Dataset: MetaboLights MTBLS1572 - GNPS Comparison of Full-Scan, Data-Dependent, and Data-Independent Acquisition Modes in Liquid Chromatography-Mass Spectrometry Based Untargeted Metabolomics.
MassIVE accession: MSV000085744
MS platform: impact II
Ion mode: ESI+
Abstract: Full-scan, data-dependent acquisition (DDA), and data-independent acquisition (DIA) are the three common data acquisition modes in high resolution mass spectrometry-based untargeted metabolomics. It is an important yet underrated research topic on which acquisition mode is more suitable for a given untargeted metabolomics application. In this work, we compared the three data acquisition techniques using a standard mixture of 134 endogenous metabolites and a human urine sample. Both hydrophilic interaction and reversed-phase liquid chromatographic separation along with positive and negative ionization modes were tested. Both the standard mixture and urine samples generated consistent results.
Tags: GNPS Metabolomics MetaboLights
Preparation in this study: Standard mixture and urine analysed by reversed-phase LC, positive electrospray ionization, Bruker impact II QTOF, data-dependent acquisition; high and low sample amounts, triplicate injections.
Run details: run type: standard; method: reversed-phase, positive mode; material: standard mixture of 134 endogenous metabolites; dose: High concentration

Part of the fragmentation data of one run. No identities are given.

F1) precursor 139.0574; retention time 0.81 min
strong (>30%): 121.0399 93.0448
medium (5-30%): 66.0340 122.0434
weak (<5%): 95.0605 137.0465 94.0482 137.0712 68.9973 94.0651 119.0354 110.0348 92.0499 81.0448

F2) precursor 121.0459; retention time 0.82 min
strong (>30%): 93.0447 80.0497
medium (5-30%): 78.0339 66.0342 53.0386 96.0446 88.0237 56.9646 51.0228 94.0483 106.0285 52.0184 79.0419 97.0294

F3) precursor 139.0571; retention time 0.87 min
strong (>30%): 121.0400 93.0449
medium (5-30%): 66.0339 122.0434
weak (<5%): 68.9974 94.0480 137.0464 137.0709

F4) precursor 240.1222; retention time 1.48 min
strong (>30%): 127.0507
medium (5-30%): 110.0241 117.0547 99.0446 73.0283 109.0398 84.0446 69.0334 81.0333 71.0493
weak (<5%): 56.0495

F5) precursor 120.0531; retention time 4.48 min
strong (>30%): 65.0388 92.0498
medium (5-30%): 93.0531 66.0422
weak (<5%): 88.0238 110.0598 66.0340 56.9649 97.0286 79.0181 96.9952 63.0231

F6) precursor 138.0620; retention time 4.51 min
strong (>30%): 120.0448 65.0387 92.0496
medium (5-30%): 121.0480
weak (<5%): 66.0422 93.0528 66.0343

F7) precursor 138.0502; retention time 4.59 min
strong (>30%): 120.0450 65.0387 92.0498
medium (5-30%): 121.0478 93.0525
weak (<5%): 66.0420 66.0347

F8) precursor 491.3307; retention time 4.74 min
strong (>30%): 246.1699 85.0286
medium (5-30%): 247.1733 187.0964
weak (<5%): 60.0806 144.1029 85.0645 491.3317

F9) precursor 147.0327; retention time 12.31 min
strong (>30%): 124.0151
medium (5-30%): 106.0045 99.0033 80.9929 62.9822 122.0196 100.9991 60.9867 82.9885 78.9973 104.0086 64.9779 64.9271 62.9291

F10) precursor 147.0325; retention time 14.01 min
strong (>30%): 124.0152 106.0044
medium (5-30%): 100.9991 99.0037 80.9933 82.9884 62.9290 78.9972 62.9818 64.9270 60.9867 123.9651 122.0199 64.9779

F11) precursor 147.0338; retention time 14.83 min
strong (>30%): 124.0149 106.0044 80.9931
medium (5-30%): 62.9291 99.0037 64.9272 100.9992 60.9864 78.9971 62.9827 121.9659 64.9781 82.9888 123.9645

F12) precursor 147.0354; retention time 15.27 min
strong (>30%): 124.0150
medium (5-30%): 106.0044 80.9927 99.0038 64.9273 62.9292 100.9989 60.9861 62.9822 78.9973 82.9880 64.9779 142.0256 123.9644

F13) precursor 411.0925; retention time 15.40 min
strong (>30%): 411.0931

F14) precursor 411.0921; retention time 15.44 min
strong (>30%): 411.0936

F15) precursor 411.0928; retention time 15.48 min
strong (>30%): 411.0934

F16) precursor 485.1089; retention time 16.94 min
strong (>30%): 485.1125

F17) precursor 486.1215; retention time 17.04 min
strong (>30%): 485.1122 486.1132

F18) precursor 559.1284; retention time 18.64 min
strong (>30%): 559.1311
weak (<5%): 373.0971 374.0989 73.0474 223.0636

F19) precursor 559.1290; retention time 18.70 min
strong (>30%): 559.1313
weak (<5%): 73.0468 373.0996 223.0629 374.0990 225.0622 372.1030 357.0688 375.0991 224.0623 287.0070 356.0699 74.0481 371.1022

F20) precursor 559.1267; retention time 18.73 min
strong (>30%): 559.1311
weak (<5%): 373.0988 73.0469 225.0610 223.0638 374.0980 224.0638 357.0697 372.0994 75.0434 358.0688 371.1020 268.9950

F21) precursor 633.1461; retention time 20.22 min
strong (>30%): 633.1508
medium (5-30%): 373.0975

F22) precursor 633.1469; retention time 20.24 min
strong (>30%): 633.1498
medium (5-30%): 73.0466
weak (<5%): 373.0984 374.0988 357.0676 223.0638 372.1010 356.0721 225.0613 224.0651 358.0697 355.0691 371.1042 281.0515

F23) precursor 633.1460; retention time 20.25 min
strong (>30%): 633.1508
medium (5-30%): 73.0467
weak (<5%): 373.0988 223.0645 374.0996 357.0672 372.1029 356.0709 225.0629 371.0993 224.0653 358.0680 447.1180 355.0698

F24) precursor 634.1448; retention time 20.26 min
strong (>30%): 634.1505
weak (<5%): 73.0467 373.0977 225.0609 374.0992 357.0668 358.0670 448.1168 372.1019 283.0462 223.0646 375.0981 287.0058 224.0654

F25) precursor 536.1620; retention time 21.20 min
strong (>30%): 299.0612 281.0510 73.0467 503.1071 149.0452 147.0654 519.1382
medium (5-30%): 504.1079 167.0559 536.1658 415.0359 505.1039 282.0521 91.0572

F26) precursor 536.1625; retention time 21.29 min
strong (>30%): 299.0610 281.0503 73.0465 149.0447 503.1070 147.0655 519.1376 504.1074 536.1642
medium (5-30%): 167.0551 520.1385 300.0611 505.1057 282.0511

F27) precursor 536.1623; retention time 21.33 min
strong (>30%): 299.0611 281.0511 73.0468 149.0452 503.1073 147.0658 519.1388 536.1644 504.1085
medium (5-30%): 167.0553 282.0521 505.1067 300.0614 415.0358

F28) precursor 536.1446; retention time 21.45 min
strong (>30%): 299.0612 73.0467 281.0505 503.1073 149.0450 147.0654 519.1393 504.1083
medium (5-30%): 505.1044 415.0356 167.0558 300.0610 91.0572 282.0508

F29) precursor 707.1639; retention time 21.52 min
strong (>30%): 707.1685
medium (5-30%): 575.5037 373.0996
weak (<5%): 447.1201 357.0684 355.0692 374.1023

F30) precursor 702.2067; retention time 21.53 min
strong (>30%): 371.1004 355.0698 445.1191 223.0633 73.0465 372.1017 429.0892
medium (5-30%): 359.0279 446.1191 299.0621 356.0700 297.0819 357.0681 281.0504
